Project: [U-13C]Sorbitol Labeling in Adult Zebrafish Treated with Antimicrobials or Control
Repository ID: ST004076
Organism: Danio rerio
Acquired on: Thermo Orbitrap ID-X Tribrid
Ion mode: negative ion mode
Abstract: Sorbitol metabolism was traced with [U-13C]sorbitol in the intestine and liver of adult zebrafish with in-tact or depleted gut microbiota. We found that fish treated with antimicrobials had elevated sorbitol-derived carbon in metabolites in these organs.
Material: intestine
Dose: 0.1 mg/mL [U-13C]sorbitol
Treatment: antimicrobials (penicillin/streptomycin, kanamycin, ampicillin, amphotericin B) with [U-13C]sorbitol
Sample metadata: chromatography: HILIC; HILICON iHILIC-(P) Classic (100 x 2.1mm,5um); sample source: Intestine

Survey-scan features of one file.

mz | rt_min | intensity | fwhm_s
94.981 | 8.22 | 3.7e4 | 14
143.107 | 8.23 | 3.7e3 | 13
146.966 | 8.24 | 1.2e5 | 11
203.062 | 8.24 | 4.3e3 | 10
111.020 | 8.24 | 4.0e3 | 19
217.003 | 8.25 | 4.1e4 | 16
101.024 | 8.25 | 1.0e4 | 19
87.009 | 8.25 | 9.9e3 | 21
258.182 | 8.25 | 6.1e3 | 12
115.040 | 8.25 | 5.4e3 | 8
243.009 | 8.25 | 5.4e3 | 21
88.004 | 8.25 | 4.7e3 | 22
156.998 | 8.25 | 3.5e3 | 9
173.082 | 8.25 | 3.5e3 | 16
182.989 | 8.26 | 8.0e4 | 17
120.038 | 8.26 | 2.0e4 | 10
156.991 | 8.26 | 1.7e4 | 18
266.051 | 8.26 | 1.1e4 | 9
99.009 | 8.26 | 7.5e3 | 5
116.934 | 8.26 | 7.1e3 | 21
202.079 | 8.26 | 6.6e3 | 17
270.101 | 8.26 | 5.4e3 | 20
121.031 | 8.26 | 5.4e3 | 7
171.029 | 8.26 | 5.2e3 | 10
99.006 | 8.26 | 3.4e3 | 16
174.957 | 8.27 | 3.8e4 | 15
114.936 | 8.27 | 2.6e4 | 16
255.233 | 8.27 | 2.2e4 | 21
128.035 | 8.27 | 7.3e3 | 19
134.894 | 8.27 | 6.8e3 | 18
76.970 | 8.27 | 3.4e3 | 16
125.900 | 8.28 | 4.8e4 | 12
94.981 | 8.28 | 4.0e4 | 5
96.970 | 8.28 | 1.1e4 | 17
108.012 | 8.28 | 3.3e3 | 7
288.033 | 8.28 | 3.3e3 | 9
96.976 | 8.28 | 3.2e3 | 15
116.928 | 8.28 | 3.2e3 | 15
73.029 | 8.29 | 2.8e4 | 17
162.982 | 8.29 | 2.4e4 | 19
142.020 | 8.29 | 1.7e4 | 18
254.015 | 8.29 | 1.2e4 | 11
127.015 | 8.29 | 4.8e3 | 16
156.001 | 8.29 | 4.3e3 | 19
124.040 | 8.29 | 3.6e3 | 16
179.046 | 8.29 | 3.4e3 | 17
130.087 | 8.30 | 2.6e4 | 22
204.059 | 8.30 | 2.0e4 | 10
230.016 | 8.30 | 8.9e3 | 8
121.031 | 8.30 | 5.3e3 | 7
68.996 | 8.31 | 2.6e4 | 21
147.946 | 8.31 | 7.8e3 | 21
208.984 | 8.31 | 6.4e3 | 3
203.063 | 8.31 | 3.7e3 | 9
99.020 | 8.31 | 3.2e3 | 21
257.114 | 8.32 | 1.1e4 | 7
99.009 | 8.32 | 9.1e3 | 5
141.020 | 8.32 | 7.6e3 | 9
141.020 | 8.32 | 6.0e3 | 8
120.038 | 8.33 | 2.0e4 | 3
127.897 | 8.33 | 8.7e3 | 22
248.041 | 8.33 | 8.4e3 | 11
154.018 | 8.33 | 5.4e3 | 7
292.035 | 8.33 | 4.0e3 | 4
89.025 | 8.35 | 1.1e5 | 5
103.041 | 8.35 | 6.6e3 | 4
83.025 | 8.35 | 6.1e3 | 2
167.023 | 8.36 | 8.8e3 | 4
94.981 | 8.36 | 6.2e3 | 5
119.038 | 8.36 | 4.6e3 | 8
96.970 | 8.36 | 3.2e3 | 4
125.900 | 8.37 | 2.5e4 | 3
88.041 | 8.37 | 2.3e4 | 2
124.051 | 8.37 | 4.4e3 | 3
141.021 | 8.37 | 3.9e3 | 8
125.007 | 8.38 | 3.7e4 | 3
203.058 | 8.38 | 1.7e4 | 5
124.066 | 8.38 | 3.9e3 | 4
79.959 | 8.38 | 3.9e3 | 4
124.002 | 8.39 | 7.9e3 | 5
123.948 | 8.40 | 3.8e3 | 3
124.018 | 8.41 | 6.2e3 | 7
123.965 | 8.41 | 5.3e3 | 4
123.995 | 8.41 | 4.7e3 | 8
118.051 | 8.42 | 4.2e3 | 4
125.007 | 8.43 | 4.7e4 | 3
250.025 | 8.44 | 1.5e4 | 7
125.005 | 8.44 | 1.3e4 | 13
250.021 | 8.44 | 5.4e3 | 8
81.953 | 8.44 | 4.8e3 | 11
106.981 | 8.44 | 4.1e3 | 13
499.053 | 8.45 | 2.3e4 | 7
624.068 | 8.45 | 4.2e3 | 6
150.023 | 8.47 | 4.8e3 | 11
206.012 | 8.49 | 7.0e3 | 15
173.423 | 8.49 | 3.2e3 | 19
124.066 | 8.50 | 4.9e3 | 9
124.021 | 8.50 | 4.2e3 | 7
124.013 | 8.51 | 8.1e3 | 13
406.103 | 8.51 | 5.6e3 | 10
124.022 | 8.51 | 5.3e3 | 7
123.994 | 8.51 | 4.9e3 | 13
341.109 | 8.52 | 8.1e3 | 10
124.052 | 8.52 | 6.6e3 | 5
282.091 | 8.52 | 4.9e3 | 9
281.089 | 8.53 | 7.6e4 | 8
401.131 | 8.53 | 1.7e4 | 8
206.010 | 8.53 | 1.2e4 | 22
124.001 | 8.53 | 8.8e3 | 11
123.983 | 8.53 | 4.8e3 | 6
123.964 | 8.53 | 4.5e3 | 6
466.124 | 8.54 | 5.2e3 | 12
283.266 | 8.54 | 3.3e3 | 3
124.034 | 8.55 | 3.5e3 | 11
116.935 | 8.56 | 3.4e3 | 4
273.111 | 8.56 | 3.3e3 | 8
141.019 | 8.57 | 6.0e3 | 6
245.043 | 8.57 | 5.6e3 | 11
273.109 | 8.57 | 5.4e3 | 10
245.045 | 8.57 | 3.5e3 | 11
293.178 | 8.58 | 3.8e3 | 2
89.025 | 8.59 | 1.1e5 | 7
156.992 | 8.59 | 3.6e3 | 6
147.031 | 8.59 | 3.2e3 | 15
125.900 | 8.60 | 3.3e4 | 5
157.125 | 8.60 | 5.1e3 | 9
174.957 | 8.61 | 2.2e4 | 4
102.056 | 8.63 | 7.2e3 | 13
120.038 | 8.64 | 1.8e4 | 10
87.009 | 8.64 | 3.4e3 | 3
174.957 | 8.65 | 3.2e4 | 4
132.868 | 8.65 | 9.7e3 | 26
271.004 | 8.66 | 1.8e4 | 9
141.019 | 8.66 | 8.5e3 | 10
127.015 | 8.66 | 5.4e3 | 84
201.027 | 8.66 | 3.2e3 | 8
125.900 | 8.67 | 3.4e4 | 2
119.976 | 8.67 | 4.8e3 | 9
198.061 | 8.67 | 3.4e3 | 9
89.024 | 8.68 | 1.2e5 | 2
121.031 | 8.68 | 4.9e3 | 17
196.054 | 8.68 | 4.0e3 | 9
156.947 | 8.68 | 3.4e3 | 4
208.985 | 8.69 | 8.2e3 | 10
134.894 | 8.69 | 4.8e3 | 24
206.012 | 8.69 | 3.2e3 | 5
98.972 | 8.70 | 3.4e3 | 6
88.040 | 8.71 | 2.3e4 | 18
141.020 | 8.71 | 1.1e4 | 8
75.009 | 8.71 | 8.6e3 | 21
98.972 | 8.71 | 4.2e3 | 13
96.976 | 8.71 | 3.3e3 | 13
156.998 | 8.72 | 3.4e3 | 15
191.067 | 8.75 | 5.0e3 | 7
106.041 | 8.76 | 3.3e3 | 4
145.051 | 8.77 | 3.9e3 | 12
74.025 | 8.80 | 8.9e4 | 2
127.051 | 8.80 | 6.3e4 | 3
145.057 | 8.80 | 4.5e3 | 3
109.041 | 8.80 | 3.7e3 | 5
128.035 | 8.81 | 2.4e4 | 10
120.039 | 8.81 | 1.6e4 | 5
156.998 | 8.81 | 3.6e3 | 9
174.957 | 8.82 | 5.5e4 | 12
347.103 | 8.82 | 1.4e4 | 10
313.113 | 8.82 | 6.3e3 | 4
230.039 | 8.82 | 5.8e3 | 8
208.057 | 8.82 | 5.8e3 | 6
127.051 | 8.83 | 6.7e4 | 6
114.936 | 8.83 | 2.7e4 | 15
227.065 | 8.83 | 8.2e3 | 11
134.866 | 8.83 | 4.7e3 | 23
146.059 | 8.83 | 4.6e3 | 8
109.040 | 8.85 | 4.5e3 | 23
154.062 | 8.86 | 1.0e5 | 39
145.065 | 8.86 | 1.6e4 | 8
404.105 | 8.86 | 4.9e3 | 18
131.035 | 8.89 | 1.8e4 | 10
156.027 | 8.89 | 3.7e3 | 10
96.970 | 8.90 | 6.0e3 | 4
82.041 | 8.90 | 4.5e3 | 16
87.003 | 8.90 | 4.3e3 | 49
302.110 | 8.90 | 4.1e3 | 9
120.038 | 8.91 | 1.9e4 | 13
324.092 | 8.91 | 3.3e3 | 10
165.040 | 8.92 | 6.0e3 | 10
156.991 | 8.93 | 2.5e4 | 21
116.072 | 8.94 | 1.8e4 | 78
141.020 | 8.94 | 9.9e3 | 18
146.046 | 8.94 | 9.6e3 | 10
143.035 | 8.94 | 5.4e3 | 44
102.056 | 8.94 | 3.6e3 | 5
308.099 | 8.95 | 1.8e4 | 8
141.020 | 8.96 | 1.1e4 | 18
101.061 | 8.96 | 3.3e3 | 5
125.900 | 8.98 | 6.7e4 | 16
320.092 | 8.98 | 4.0e3 | 9
151.043 | 8.98 | 3.6e3 | 16
130.087 | 8.99 | 2.8e4 | 36
157.123 | 8.99 | 1.8e4 | 61
112.999 | 8.99 | 5.2e3 | 18
99.020 | 8.99 | 4.4e3 | 40
227.114 | 8.99 | 3.2e3 | 7
111.020 | 9.00 | 3.2e3 | 6
278.070 | 9.02 | 5.6e3 | 15
239.077 | 9.03 | 6.8e3 | 8
106.041 | 9.03 | 4.6e3 | 29
179.056 | 9.05 | 3.8e3 | 10
200.050 | 9.09 | 4.5e4 | 7
116.934 | 9.09 | 2.1e4 | 13
214.048 | 9.09 | 7.5e3 | 7
213.049 | 9.09 | 4.9e3 | 8
216.023 | 9.09 | 4.1e3 | 10
114.936 | 9.10 | 7.2e4 | 19
114.020 | 9.10 | 1.8e4 | 7
156.998 | 9.10 | 3.6e3 | 10
113.036 | 9.11 | 6.5e4 | 5
120.038 | 9.11 | 1.8e4 | 8
95.025 | 9.11 | 4.9e3 | 11
89.025 | 9.12 | 1.2e5 | 2
359.168 | 9.12 | 5.1e3 | 9
89.024 | 9.15 | 1.2e5 | 3
238.020 | 9.16 | 1.9e4 | 8
115.004 | 9.16 | 1.4e4 | 10
87.009 | 9.17 | 1.7e4 | 16
118.993 | 9.17 | 6.2e3 | 4
106.041 | 9.18 | 4.4e3 | 5
110.985 | 9.19 | 1.6e4 | 4
175.031 | 9.19 | 3.3e3 | 11
114.020 | 9.20 | 3.2e3 | 4
125.900 | 9.22 | 6.9e4 | 15
213.016 | 9.23 | 3.9e3 | 11
175.020 | 9.23 | 3.2e3 | 4
288.120 | 9.24 | 1.4e4 | 8
186.038 | 9.24 | 7.5e3 | 8
74.025 | 9.25 | 8.5e4 | 4
195.051 | 9.25 | 2.6e4 | 7
189.013 | 9.26 | 7.5e3 | 8
236.004 | 9.26 | 3.4e3 | 31
110.985 | 9.29 | 4.6e4 | 5
101.024 | 9.29 | 1.1e4 | 78
341.109 | 9.30 | 2.2e4 | 10
254.015 | 9.30 | 2.1e4 | 11
161.045 | 9.30 | 1.7e4 | 12
401.130 | 9.30 | 1.4e4 | 10
404.105 | 9.30 | 1.3e4 | 9
182.989 | 9.31 | 8.7e4 | 44
101.061 | 9.31 | 3.6e3 | 7
134.865 | 9.31 | 3.4e3 | 29
78.959 | 9.32 | 4.8e4 | 10
226.996 | 9.32 | 4.8e3 | 33
377.086 | 9.32 | 4.3e3 | 10
76.970 | 9.33 | 3.4e3 | 4
141.013 | 9.33 | 3.3e3 | 2
68.996 | 9.35 | 4.1e4 | 75
156.991 | 9.36 | 3.0e4 | 28
130.087 | 9.36 | 2.9e4 | 47
141.020 | 9.36 | 1.3e4 | 18
119.037 | 9.36 | 1.3e4 | 17
88.004 | 9.37 | 4.8e3 | 81
128.010 | 9.37 | 3.2e3 | 45
302.136 | 9.39 | 2.3e4 | 10
106.041 | 9.39 | 4.9e3 | 19
147.946 | 9.40 | 9.9e3 | 49
116.035 | 9.40 | 3.2e3 | 40
174.957 | 9.41 | 8.7e4 | 34
162.982 | 9.41 | 3.0e4 | 81
156.998 | 9.41 | 3.9e3 | 19
134.894 | 9.41 | 3.6e3 | 17
83.025 | 9.42 | 1.6e4 | 43
156.001 | 9.42 | 4.2e3 | 82
156.991 | 9.43 | 2.8e4 | 27
96.970 | 9.44 | 1.4e4 | 17
121.029 | 9.44 | 6.9e3 | 41
146.024 | 9.44 | 5.2e3 | 81
119.947 | 9.44 | 4.3e3 | 19
103.040 | 9.45 | 2.9e4 | 78
112.052 | 9.45 | 1.4e4 | 78
132.868 | 9.45 | 9.3e3 | 30
149.944 | 9.45 | 4.3e3 | 32
116.928 | 9.45 | 3.9e3 | 30
101.061 | 9.46 | 6.2e3 | 46
73.029 | 9.47 | 4.0e4 | 19
223.019 | 9.47 | 3.5e3 | 32
174.088 | 9.48 | 2.6e4 | 7
195.051 | 9.48 | 9.4e3 | 10
131.082 | 9.49 | 8.0e3 | 8
121.031 | 9.49 | 5.8e3 | 19
134.866 | 9.51 | 3.8e3 | 20
120.038 | 9.52 | 2.5e4 | 12
124.007 | 9.52 | 1.8e4 | 2
242.051 | 9.52 | 7.7e3 | 9
174.992 | 9.52 | 4.9e3 | 34
143.991 | 9.52 | 4.2e3 | 14
215.032 | 9.56 | 8.4e3 | 9
94.981 | 9.57 | 6.6e4 | 36
121.039 | 9.57 | 3.8e3 | 21
119.032 | 9.57 | 3.7e3 | 4
123.989 | 9.60 | 3.6e3 | 27
475.167 | 9.61 | 4.8e3 | 9
98.025 | 9.61 | 3.2e3 | 46
117.019 | 9.62 | 6.0e4 | 16
120.038 | 9.62 | 2.3e4 | 6
270.101 | 9.62 | 6.7e3 | 81
115.040 | 9.64 | 7.3e3 | 32
143.107 | 9.64 | 4.6e3 | 81
346.041 | 9.64 | 4.4e3 | 9
256.236 | 9.64 | 4.2e3 | 49
159.030 | 9.65 | 1.3e4 | 10
293.176 | 9.65 | 1.2e4 | 47
267.072 | 9.65 | 1.1e4 | 9
201.025 | 9.65 | 7.9e3 | 79
118.051 | 9.65 | 4.1e3 | 9
76.970 | 9.66 | 5.0e3 | 31
96.970 | 9.67 | 1.4e4 | 6
431.033 | 9.67 | 4.7e3 | 11
159.066 | 9.67 | 4.1e3 | 37
248.973 | 9.68 | 7.9e3 | 83
118.051 | 9.68 | 5.4e3 | 8
124.040 | 9.68 | 4.2e3 | 66
182.989 | 9.69 | 9.8e4 | 35
428.059 | 9.69 | 1.2e4 | 9
87.009 | 9.69 | 1.1e4 | 26
368.038 | 9.69 | 9.2e3 | 10
121.031 | 9.69 | 6.8e3 | 15
143.035 | 9.69 | 6.7e3 | 92
135.030 | 9.69 | 6.1e3 | 20
249.055 | 9.70 | 9.2e3 | 8
409.051 | 9.71 | 7.1e3 | 8
217.003 | 9.72 | 4.5e4 | 77
347.053 | 9.72 | 6.5e3 | 8
255.233 | 9.73 | 3.0e4 | 47
202.079 | 9.73 | 9.4e3 | 77
75.009 | 9.73 | 8.5e3 | 4
129.056 | 9.73 | 6.4e3 | 81
111.020 | 9.73 | 4.7e3 | 77
510.062 | 9.73 | 3.4e3 | 11
174.957 | 9.74 | 9.1e4 | 3
147.030 | 9.74 | 3.8e4 | 29
283.264 | 9.74 | 8.7e3 | 81
132.868 | 9.74 | 5.8e3 | 4
157.123 | 9.76 | 1.6e4 | 22
99.006 | 9.76 | 8.9e3 | 35
191.019 | 9.76 | 7.7e3 | 21
151.043 | 9.76 | 4.0e3 | 43
89.024 | 9.77 | 1.2e5 | 4
101.061 | 9.78 | 3.4e3 | 16
120.038 | 9.79 | 2.4e4 | 5
243.009 | 9.79 | 7.1e3 | 45
129.019 | 9.79 | 5.6e3 | 28
114.936 | 9.81 | 3.8e4 | 11
125.900 | 9.82 | 7.9e4 | 19
141.020 | 9.82 | 1.2e4 | 32
127.897 | 9.82 | 1.1e4 | 20
112.999 | 9.82 | 7.3e3 | 51
112.988 | 9.82 | 7.3e3 | 15
152.002 | 9.82 | 5.6e3 | 10
350.040 | 9.82 | 3.7e3 | 5
99.008 | 9.82 | 3.3e3 | 8
286.060 | 9.83 | 5.4e3 | 7
106.041 | 9.83 | 3.6e3 | 5
121.031 | 9.83 | 3.5e3 | 6
635.142 | 9.85 | 4.2e3 | 5
369.072 | 9.85 | 3.8e3 | 7
613.160 | 9.86 | 9.5e3 | 7
76.519 | 9.86 | 4.2e3 | 8
89.025 | 9.87 | 1.1e5 | 4
328.059 | 9.87 | 5.1e4 | 7
272.088 | 9.87 | 8.7e3 | 8
101.025 | 9.87 | 6.0e3 | 4
96.970 | 9.87 | 6.0e3 | 3
120.038 | 9.88 | 2.0e4 | 7
324.093 | 9.89 | 8.4e3 | 8
264.054 | 9.89 | 6.8e3 | 8
76.520 | 9.89 | 5.7e3 | 10
112.052 | 9.89 | 4.4e3 | 6
283.266 | 9.89 | 4.4e3 | 13
121.031 | 9.90 | 3.5e3 | 9
309.075 | 9.91 | 7.6e3 | 8
158.912 | 9.91 | 3.9e3 | 5
160.911 | 9.91 | 3.5e3 | 4
128.035 | 9.92 | 4.1e4 | 2
125.900 | 9.93 | 3.3e4 | 4
306.085 | 9.93 | 1.9e4 | 7
242.072 | 9.93 | 1.2e4 | 4
306.090 | 9.93 | 8.2e3 | 9
88.004 | 9.93 | 3.4e3 | 3
489.143 | 9.94 | 2.7e4 | 7
242.068 | 9.94 | 3.6e3 | 8
242.073 | 9.96 | 1.6e4 | 3
168.039 | 9.96 | 5.8e3 | 6
324.083 | 9.97 | 8.6e3 | 10
245.054 | 9.97 | 4.6e3 | 9
425.147 | 9.98 | 6.5e4 | 7
218.035 | 9.98 | 8.6e3 | 10
267.074 | 9.98 | 6.8e3 | 2
243.077 | 9.98 | 4.0e3 | 10
173.423 | 9.98 | 3.5e3 | 16
123.902 | 9.99 | 7.7e4 | 3
117.019 | 9.99 | 2.8e4 | 13
